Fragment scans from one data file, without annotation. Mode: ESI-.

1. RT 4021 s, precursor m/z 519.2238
mz: [160.9578, 162.0689, 178.9917, 321.1336, 339.1399, 399.3508, 415.2761, 459.2977, 475.2444, 477.2930, 500.1910]
intensity: [100, 1, 21, 1, 1, 2, 1, 8, 4, 33, 1]

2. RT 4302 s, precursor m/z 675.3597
mz: [235.1414, 277.3155, 287.0428, 305.0951, 323.2641, 397.1935, 415.2347, 418.1621, 476.1490, 477.2911, 479.1508, 480.1772, 481.1978, 493.1833, 494.2249, 495.2531, 511.1398, 512.1202, 513.1990, 610.3073, 611.2078, 642.2001, 643.1901, 657.5869]
intensity: [8, 4, 4, 4, 1, 100, 35, 1, 2, 1, 2, 5, 4, 7, 13, 10, 12, 31, 22, 1, 3, 1, 3, 4]

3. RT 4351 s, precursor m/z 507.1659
mz: [161.0066, 179.0250, 345.2037, 359.1099, 449.2289, 462.2921, 463.3693, 474.5688]
intensity: [2, 2, 5, 100, 1, 2, 2, 1]

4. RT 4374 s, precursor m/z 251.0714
mz: [148.9181, 169.9480, 174.1167, 179.1474, 180.0686, 181.0269, 182.0335, 192.9735, 195.0840, 205.9746, 207.0855, 208.0752, 209.0074, 221.2799, 222.0859, 223.1375, 224.0892]
intensity: [6, 5, 9, 9, 9, 10, 4, 7, 20, 6, 76, 60, 26, 5, 65, 100, 37]

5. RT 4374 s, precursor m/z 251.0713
mz: [145.9659, 148.9379, 165.0544, 168.8340, 173.7843, 179.0904, 180.0181, 181.0397, 193.1401, 195.9128, 206.1409, 207.1381, 208.1115, 209.1439, 222.0628, 223.1744, 224.1824, 251.0706]
intensity: [1, 2, 1, 1, 1, 1, 1, 1, 1, 1, 2, 14, 10, 4, 8, 14, 4, 100]

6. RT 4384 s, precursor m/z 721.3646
mz: [311.1688, 397.2892, 415.2091, 469.3928, 471.5209, 559.5108, 560.3096, 675.1756, 676.0575]
intensity: [2, 5, 1, 1, 1, 2, 1, 100, 3]

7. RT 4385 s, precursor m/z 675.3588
mz: [235.1218, 277.3333, 286.9937, 305.1643, 323.2434, 360.1821, 397.1978, 415.2980, 449.0854, 450.3135, 476.2166, 477.1669, 479.1365, 480.2278, 481.1578, 493.1837, 494.1690, 495.2205, 511.2013, 512.1944, 513.1815, 610.3487, 611.2800, 642.4915, 643.3807]
intensity: [5, 2, 5, 6, 2, 1, 100, 35, 1, 1, 1, 2, 2, 4, 4, 4, 10, 11, 9, 24, 30, 1, 3, 1, 5]

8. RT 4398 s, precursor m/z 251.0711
mz: [105.0408, 116.9432, 148.8865, 179.0496, 180.1167, 182.1858, 192.1169, 193.1956, 207.1776, 208.0773, 209.1748, 222.0483, 223.1335, 224.1423, 251.0743]
intensity: [1, 1, 1, 2, 1, 1, 1, 1, 9, 7, 4, 7, 11, 4, 100]

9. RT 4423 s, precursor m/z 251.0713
mz: [149.0934, 178.0624, 179.2004, 180.0827, 207.1579, 208.1153, 209.0650, 214.9208, 222.2265, 223.1876, 224.1486, 229.9539, 233.2332, 236.2494, 251.0741]
intensity: [1, 1, 1, 1, 10, 8, 3, 1, 7, 13, 9, 1, 2, 1, 100]

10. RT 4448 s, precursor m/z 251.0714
mz: [121.0835, 134.9031, 149.0676, 155.0242, 158.9587, 167.0861, 168.8479, 176.9338, 179.1721, 183.1085, 193.0044, 193.8832, 195.0491, 205.1703, 207.1370, 208.0581, 214.8965, 222.2265, 223.0818, 224.1979, 232.1970, 233.2031, 235.0860, 236.1789]
intensity: [3, 3, 4, 7, 3, 3, 6, 8, 9, 2, 4, 10, 5, 4, 100, 41, 43, 13, 56, 13, 8, 15, 7, 11]

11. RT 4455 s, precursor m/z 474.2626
mz: [214.1721, 277.2313]
intensity: [2, 100]

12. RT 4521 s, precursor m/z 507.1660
mz: [160.9918, 345.2989, 359.1757, 471.1257]
intensity: [1, 1, 100, 2]

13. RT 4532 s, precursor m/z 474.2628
mz: [196.0909, 214.0910, 277.2282]
intensity: [2, 1, 100]

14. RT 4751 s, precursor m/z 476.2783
mz: [214.0586, 279.2304]
intensity: [2, 100]

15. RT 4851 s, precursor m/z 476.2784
mz: [195.9742, 214.1550, 279.2501]
intensity: [1, 1, 100]

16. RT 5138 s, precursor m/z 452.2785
mz: [196.0718, 214.0357, 255.2628]
intensity: [2, 2, 100]

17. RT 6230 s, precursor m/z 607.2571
mz: [475.2131, 487.3468, 504.3365, 519.3197, 531.3676, 534.3889, 535.3627, 545.4506, 548.6189, 549.3992, 553.4197, 561.6365, 563.2835, 571.3729, 575.1659, 579.2598, 589.0854, 589.7477]
intensity: [2, 33, 1, 11, 60, 1, 1, 5, 1, 2, 2, 2, 34, 3, 100, 1, 2, 4]

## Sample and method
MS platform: LTQ-FT
